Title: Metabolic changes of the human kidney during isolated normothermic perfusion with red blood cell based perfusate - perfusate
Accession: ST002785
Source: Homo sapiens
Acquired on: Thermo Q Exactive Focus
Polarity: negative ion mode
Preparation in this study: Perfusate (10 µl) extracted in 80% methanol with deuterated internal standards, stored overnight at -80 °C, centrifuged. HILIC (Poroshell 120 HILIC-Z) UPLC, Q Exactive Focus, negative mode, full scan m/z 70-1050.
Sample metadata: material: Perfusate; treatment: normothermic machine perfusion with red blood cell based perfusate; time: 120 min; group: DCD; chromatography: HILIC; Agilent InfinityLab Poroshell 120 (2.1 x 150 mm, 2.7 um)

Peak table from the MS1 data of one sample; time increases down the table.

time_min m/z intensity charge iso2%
12.57 396.971 1.3e5 - -
12.57 412.992 1.1e5 - -
12.57 428.932 8.4e4 - -
12.57 658.774 8.1e4 - -
12.57 142.066 5.7e4 - -
12.57 128.005 2.1e5 - -
12.57 184.994 9.7e4 - -
12.58 143.023 2.2e5 - -
12.58 553.011 2.1e5 - -
12.58 389.005 1.4e5 - -
12.58 163.087 1.4e5 - -
12.58 591.024 1.0e5 - -
12.58 475.921 8.5e4 - -
12.58 450.914 8.0e4 - -
12.58 444.900 7.0e4 - -
12.58 315.253 6.6e4 - -
12.58 511.109 6.1e4 - -
12.58 118.933 5.0e4 - -
12.58 752.012 4.8e4 - -
12.58 393.918 1.3e5 - -
12.58 614.985 1.0e5 - -
12.58 415.964 9.4e4 - -
12.58 436.969 8.7e4 - -
12.58 680.955 8.7e4 - -
12.58 466.935 8.0e4 - -
12.58 237.036 6.8e4 - -
12.59 346.929 2.1e5 - -
12.59 173.957 1.9e5 - -
12.59 471.009 1.5e5 - -
12.59 706.836 1.0e5 - -
12.59 370.077 1.0e5 - -
12.59 101.010 9.6e4 - -
12.59 792.937 6.5e4 - -
12.59 337.236 5.4e4 - -
12.59 336.890 5.2e4 - -
12.59 497.967 5.1e4 - -
12.59 174.895 1.9e5 - -
12.59 76.970 1.2e5 - -
12.59 147.066 1.1e5 - -
12.59 222.931 9.3e4 - -
12.59 132.868 8.4e4 - -
12.59 366.946 8.0e4 - -
12.59 510.873 7.7e4 - -
12.59 123.021 5.5e4 - -
12.59 378.927 5.1e4 - -
12.59 307.002 4.9e4 - -
12.60 429.106 2.6e5 - -
12.60 656.996 2.6e5 - -
12.60 532.983 2.4e5 - -
12.60 182.093 1.2e5 - -
12.60 314.969 1.1e5 - -
12.60 349.099 6.5e4 - -
12.60 131.071 5.6e4 - -
12.60 581.876 5.5e4 - -
12.60 460.930 5.3e4 - -
12.60 329.987 2.3e5 - -
12.60 114.934 2.1e5 - -
12.60 140.981 1.9e5 - -
12.60 650.916 1.3e5 - -
12.60 330.963 1.3e5 - -
12.60 738.996 1.1e5 - -
12.60 766.856 1.0e5 - -
12.60 396.911 1.0e5 - -
12.60 362.898 1.0e5 - -
12.60 533.090 9.1e4 - -
12.60 196.863 8.7e4 - -
12.60 526.903 7.6e4 - -
12.60 129.092 5.4e4 - -
12.60 76.979 4.6e4 - -
12.60 278.815 4.4e4 - -
12.61 160.935 1.7e5 - -
12.61 428.022 1.6e5 - -
12.61 492.890 1.3e5 - -
12.61 139.804 1.1e5 - -
12.61 629.937 6.7e4 - -
12.61 119.000 5.1e4 - -
12.61 434.949 2.7e5 - -
12.61 115.040 1.4e5 - -
12.61 547.936 1.2e5 - -
12.61 142.245 1.1e5 - -
12.61 489.951 8.3e4 - -
12.61 205.974 8.1e4 - -
12.61 471.034 6.8e4 - -
12.61 463.969 6.7e4 - -
12.61 376.907 6.3e4 - -
12.62 588.009 1.6e5 - -
12.62 542.833 1.1e5 - -
12.62 384.931 9.7e4 - -
12.62 281.248 7.0e4 - -
12.62 556.943 6.9e4 - -
12.62 408.867 6.6e4 - -
12.62 351.924 5.8e4 - -
12.62 412.966 1.3e5 - -
12.62 84.009 1.1e5 - -
12.62 499.873 8.6e4 - -
12.62 472.067 8.2e4 - -
12.62 188.059 8.0e4 - -
12.62 452.080 7.5e4 - -
12.62 436.928 6.5e4 - -
12.63 124.001 1.8e5 - -
12.63 149.072 1.0e5 - -
12.63 118.933 4.5e4 - -
12.64 118.927 1.5e5 - -
12.64 194.410 6.0e4 - -
12.64 229.119 5.9e4 - -
12.64 364.961 5.6e4 - -
12.64 413.003 4.9e4 - -
12.64 183.013 1.8e5 - -
12.64 97.027 7.7e4 - -
12.64 193.911 6.3e4 - -
12.64 279.066 5.0e4 - -
12.65 100.010 2.6e5 - -
12.65 192.911 1.1e5 - -
12.65 272.883 7.2e4 - -
12.65 456.965 6.4e4 - -
12.65 510.024 5.5e4 - -
12.65 238.913 5.1e4 - -
12.65 444.927 5.1e4 - -
12.65 253.217 4.5e4 - -
12.65 406.888 2.3e5 - -
12.65 510.873 7.6e4 - -
12.65 477.971 6.9e4 - -
12.66 488.891 2.2e5 - -
12.66 138.020 8.3e4 - -
12.66 435.909 7.0e4 - -
12.66 419.928 6.7e4 - -
12.66 434.919 6.4e4 - -
12.66 418.893 5.8e4 - -
12.66 448.950 5.5e4 - -
12.66 219.175 4.9e4 - -
12.66 254.371 4.7e4 - -
12.66 159.939 1.6e5 - -
12.66 670.010 1.3e5 - -
12.66 151.051 1.3e5 - -
12.66 196.864 8.6e4 - -
12.66 511.108 5.7e4 - -
12.66 322.905 5.3e4 - -
12.67 305.875 9.5e4 - -
12.67 134.974 7.5e4 - -
12.67 222.931 7.5e4 - -
12.67 168.050 6.9e4 - -
12.67 446.880 9.3e4 - -
12.67 386.942 7.2e4 - -
12.67 298.905 6.9e4 - -
12.67 696.091 6.6e4 - -
12.67 205.160 5.8e4 - -
12.67 544.812 5.4e4 - -
12.67 272.958 4.9e4 - -
12.67 116.035 3.9e4 - -
12.68 175.020 1.8e5 - -
12.68 460.830 9.0e4 - -
12.68 369.980 8.5e4 - -
12.68 311.086 7.6e4 - -
12.68 111.000 7.5e4 - -
12.68 223.110 6.7e4 - -
12.68 396.911 6.2e4 - -
12.68 471.034 3.6e4 - -
12.68 330.989 1.3e5 - -
12.68 466.909 9.1e4 - -
12.68 364.902 6.4e4 - -
12.68 113.024 3.5e4 - -
12.69 369.084 1.5e5 - -
12.69 171.139 1.3e5 - -
12.69 452.064 8.3e4 - -
12.69 116.072 8.1e4 - -
12.69 124.040 6.9e4 - -
12.69 168.980 5.3e4 - -
12.69 362.924 2.4e5 - -
12.69 417.869 9.5e4 - -
12.69 76.979 5.8e4 - -
12.69 329.030 4.8e4 - -
12.69 354.892 4.4e4 - -
12.70 141.053 1.7e5 - -
12.70 82.003 1.6e5 - -
12.70 241.217 6.4e4 - -
12.71 354.925 8.0e4 - -
12.71 455.014 6.3e4 - -
12.71 181.072 6.3e4 - -
12.71 96.977 6.0e4 - -
12.71 228.004 5.9e4 - -
12.71 514.844 5.0e4 - -
12.71 307.002 4.1e4 - -
12.72 186.077 8.0e4 - -
12.72 499.873 6.2e4 - -
12.72 466.934 5.1e4 - -
12.72 462.880 4.2e4 - -
12.72 310.935 1.6e5 - -
12.72 248.960 1.1e5 - -
12.72 468.859 7.2e4 - -
12.72 254.371 6.6e4 - -
12.72 177.983 6.4e4 - -
12.72 220.944 6.3e4 - -
12.72 224.096 5.3e4 - -
12.73 76.979 6.6e4 - -
12.73 248.057 6.9e4 - -
12.73 281.249 5.4e4 - -
12.73 474.046 4.4e4 - -
12.74 82.003 1.6e5 - -
12.74 478.841 8.5e4 - -
12.74 143.071 6.3e4 - -
12.74 430.849 6.0e4 - -
12.74 452.080 4.8e4 - -
12.74 169.011 6.3e4 - -
12.74 340.989 5.8e4 - -
12.74 278.817 4.7e4 - -
12.74 221.104 4.6e4 - -
12.74 227.101 3.8e4 - -
12.74 113.993 3.5e4 - -
12.75 272.922 5.1e4 - -
12.75 199.170 7.8e4 - -
12.75 288.082 4.2e4 - -
12.75 388.876 3.4e4 - -
12.75 368.910 3.4e4 - -
12.76 164.978 1.7e5 - -
12.76 342.895 7.9e4 - -
12.76 139.080 4.4e4 - -
12.76 426.961 4.1e4 - -
12.77 182.988 1.7e5 - -
12.77 171.103 1.5e5 - -
12.77 272.958 5.9e4 - -
12.77 408.867 5.8e4 - -
12.77 250.145 5.6e4 - -
12.77 87.045 4.4e4 - -
12.77 83.033 4.1e4 - -
12.77 115.076 8.4e4 - -
12.77 165.951 8.0e4 - -
12.77 193.911 5.9e4 - -
12.78 314.908 2.4e5 - -
12.78 364.877 1.1e5 - -
12.78 197.013 9.1e4 - -
12.78 336.890 7.7e4 - -
12.78 143.071 4.8e4 - -
12.78 718.793 4.6e4 - -
12.78 222.934 4.1e4 - -
12.78 201.412 6.0e4 - -
12.78 418.893 3.5e4 - -
12.78 241.083 3.4e4 - -
12.78 125.993 3.3e4 - -
12.79 117.056 5.4e4 - -
12.79 221.104 5.1e4 - -
12.79 254.961 4.7e4 - -
12.79 286.916 4.4e4 - -
12.79 188.059 4.1e4 - -
12.79 506.007 1.5e5 - -
12.79 196.866 9.5e4 - -
12.79 254.897 5.6e4 - -
12.79 140.009 4.3e4 - -
12.79 302.947 3.4e4 - -
12.80 294.904 5.8e4 - -
12.80 97.026 4.5e4 - -
12.80 293.176 4.3e4 - -
12.80 156.894 4.2e4 - -
12.80 311.168 3.1e4 - -
12.80 80.012 1.9e5 - -
12.80 236.971 3.5e4 - -
12.81 178.963 5.7e4 - -
12.81 681.968 5.1e4 - -
12.81 143.071 5.1e4 - -
12.81 380.877 3.4e4 - -
12.81 139.080 3.3e4 - -
12.81 119.061 2.8e4 - -
12.82 198.965 1.5e5 - -
12.82 164.011 4.7e4 - -
12.82 288.082 3.7e4 - -
12.82 130.060 3.6e4 - -
12.82 228.932 2.3e5 - -
12.82 374.906 1.2e5 - -
12.82 76.979 5.7e4 - -
12.82 137.996 4.9e4 - -
12.82 499.873 3.5e4 - -
12.82 88.012 2.8e4 - -
12.83 392.043 8.0e4 - -
12.83 134.865 4.9e4 - -
12.83 293.926 4.7e4 - -
12.83 139.804 4.4e4 - -
12.83 256.905 3.8e4 - -
12.83 376.874 3.4e4 - -
12.84 174.896 2.7e5 - -
12.84 82.003 9.6e4 - -
12.84 390.063 7.6e4 - -
12.84 436.927 3.8e4 - -
12.84 121.041 3.0e4 - -
12.84 315.254 3.0e4 - -
12.84 174.899 7.5e4 - -
12.84 119.001 4.9e4 - -
12.84 703.949 3.7e4 - -
12.85 134.973 1.3e5 - -
12.85 138.999 5.2e4 - -
12.85 135.045 3.9e4 - -
12.85 79.957 3.2e4 - -
12.85 141.904 2.8e4 - -
12.85 115.007 2.7e5 - -
12.85 188.939 2.3e5 - -
12.86 173.958 3.7e4 - -
12.86 718.794 2.8e4 - -
12.86 485.026 6.1e4 - -
12.86 196.863 6.0e4 - -
12.86 311.086 5.2e4 - -
12.86 250.939 3.4e4 - -
12.86 302.947 3.0e4 - -
12.87 174.893 2.2e5 - -
12.87 370.061 1.8e5 - -
12.87 140.981 1.2e5 - -
12.87 174.907 6.9e4 - -
12.87 151.040 3.9e4 - -
12.87 253.217 3.0e4 - -
12.87 86.000 2.9e4 - -
12.87 364.903 5.4e4 - -
12.87 408.867 3.2e4 - -
12.87 234.379 3.2e4 - -
12.88 187.098 3.8e4 - -
12.88 296.913 3.0e4 - -
12.88 143.071 3.8e4 - -
12.88 265.148 3.1e4 - -
12.89 410.858 6.8e4 - -
12.89 147.049 4.8e4 - -
12.89 125.900 4.2e4 - -
12.89 149.109 4.0e4 - -
12.89 452.081 3.9e4 - -
12.89 414.087 3.3e4 - -
12.90 308.060 1.4e5 - -
12.90 159.078 1.0e5 - -
12.90 181.071 3.7e4 - -
12.90 150.002 3.2e4 - -
12.90 371.063 2.9e4 - -
12.91 196.865 6.7e4 - -
12.91 87.045 5.4e4 - -
12.91 119.000 4.8e4 - -
12.91 136.991 4.3e4 - -
12.91 138.999 4.0e4 - -
12.91 306.875 3.9e4 - -
12.91 346.919 3.0e4 - -
12.91 145.051 2.8e4 - -
12.92 80.012 1.6e5 - -
12.92 373.906 9.1e4 - -
12.92 140.981 6.1e4 - -
12.92 201.122 3.4e4 - -
12.92 151.061 3.0e4 - -
12.92 115.007 2.5e5 - -
12.92 141.063 2.5e5 - -
12.92 164.011 6.5e4 - -
12.92 136.991 3.4e4 - -
12.92 113.024 3.1e4 - -
12.93 205.071 4.8e4 - -
12.93 123.022 9.6e4 - -
12.93 103.004 8.3e4 - -
12.93 193.911 7.0e4 - -
12.93 201.412 5.7e4 - -
12.93 76.970 5.2e4 - -
12.93 293.176 3.8e4 - -
12.94 274.916 1.7e5 - -
12.95 165.040 9.7e4 - -
12.95 143.035 3.8e4 - -
12.95 117.019 1.0e5 - -
12.95 191.056 1.0e5 - -
12.95 162.041 9.1e4 - -
12.95 159.030 3.8e4 - -
12.95 153.030 3.8e4 - -
12.95 308.900 3.3e4 - -
12.95 358.107 3.1e4 - -
12.96 140.973 2.0e5 - -
12.96 466.014 1.2e5 - -
12.96 229.119 9.6e4 - -
12.96 195.051 9.1e4 - -
12.96 187.072 3.4e4 - -
12.96 239.016 1.6e5 - -
12.96 235.954 7.9e4 - -
12.96 125.900 4.6e4 - -
12.96 132.030 4.2e4 - -
12.96 88.012 3.3e4 - -
12.96 201.123 3.1e4 - -
12.96 179.056 3.1e4 - -
12.96 145.077 3.0e4 - -
12.97 166.022 1.8e5 - -
12.97 189.077 8.7e4 - -
12.97 158.970 4.6e4 - -
12.97 174.041 4.4e4 - -
12.97 236.971 3.8e4 - -
12.97 156.895 3.8e4 - -
12.97 249.986 3.4e4 - -
12.97 171.027 3.3e4 - -
12.97 161.045 2.5e5 - -
12.97 247.990 2.0e5 - -
12.97 357.103 1.6e5 - -
12.97 141.053 5.2e4 - -
12.97 284.919 4.0e4 - -
12.97 243.135 3.8e4 - -
12.97 161.108 3.4e4 - -
12.97 113.024 3.0e4 - -
12.98 289.104 2.7e5 1 -
12.98 85.029 6.4e4 - -
12.98 177.040 1.6e5 - -
12.98 192.911 5.6e4 - -
12.98 202.916 3.1e4 - -
12.99 157.050 1.3e5 - -
12.99 149.108 3.3e4 - -
12.99 221.066 2.8e4 - -
13.00 133.014 1.9e5 - -
13.00 163.024 1.2e5 - -
13.00 186.077 1.0e5 - -
